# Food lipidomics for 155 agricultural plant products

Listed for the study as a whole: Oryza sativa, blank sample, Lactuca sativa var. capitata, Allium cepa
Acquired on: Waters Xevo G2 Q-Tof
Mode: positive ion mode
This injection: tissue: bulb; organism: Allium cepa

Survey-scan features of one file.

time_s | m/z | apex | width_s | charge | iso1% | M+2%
615 | 190.957 | 9.3e2 | 5 | - | - | -
615 | 934.896 | 5.4e2 | 2 | - | - | -
615 | 241.203 | 3.7e2 | 5 | - | - | -
615 | 1018.035 | 3.2e2 | 3 | - | - | -
615 | 199.168 | 3.3e2 | 5 | - | - | -
615 | 892.871 | 2.9e2 | 1 | - | - | -
616 | 1018.001 | 4.7e2 | 2 | - | - | -
616 | 934.881 | 4.5e2 | 5 | - | - | -
616 | 574.497 | 3.4e2 | 3 | - | - | -
616 | 671.466 | 3.3e2 | 4 | - | - | -
616 | 198.160 | 3.0e2 | 3 | - | - | -
617 | 409.390 | 6.2e2 | 2 | - | - | -
617 | 1016.989 | 3.6e2 | 3 | - | - | -
617 | 1017.016 | 7.5e2 | 4 | - | - | -
617 | 961.850 | 4.5e2 | 2 | - | - | -
617 | 693.448 | 4.3e2 | 4 | - | - | -
617 | 695.455 | 2.8e2 | 3 | - | - | -
617 | 673.472 | 2.8e2 | 3 | - | - | -
617 | 935.912 | 2.8e2 | 1 | - | - | -
618 | 908.853 | 4.2e2 | 2 | - | - | -
618 | 410.386 | 3.3e2 | 1 | - | - | -
618 | 130.049 | 4.0e2 | 2 | - | - | -
618 | 961.906 | 5.8e2 | 7 | - | - | -
618 | 241.206 | 4.5e2 | 1 | - | - | -
618 | 338.339 | 4.1e2 | 3 | - | - | -
618 | 693.441 | 4.4e2 | 3 | - | - | -
619 | 689.505 | 4.6e2 | 3 | - | - | -
619 | 1018.033 | 4.2e2 | 2 | - | - | -
619 | 392.294 | 4.1e2 | 2 | - | - | -
619 | 713.504 | 3.5e2 | 2 | - | - | -
619 | 167.037 | 3.5e2 | 2 | - | - | -
619 | 960.902 | 8.8e2 | 5 | - | - | -
619 | 1016.991 | 5.6e2 | 1 | - | - | -
619 | 694.456 | 3.3e2 | 2 | - | - | -
620 | 171.148 | 6.1e2 | 1 | - | - | -
620 | 241.201 | 6.9e2 | 2 | - | - | -
620 | 666.712 | 2.8e2 | 5 | - | - | -
620 | 1017.027 | 7.3e2 | 4 | - | - | -
620 | 712.496 | 5.4e2 | 3 | - | - | -
620 | 716.542 | 3.0e2 | 3 | - | - | -
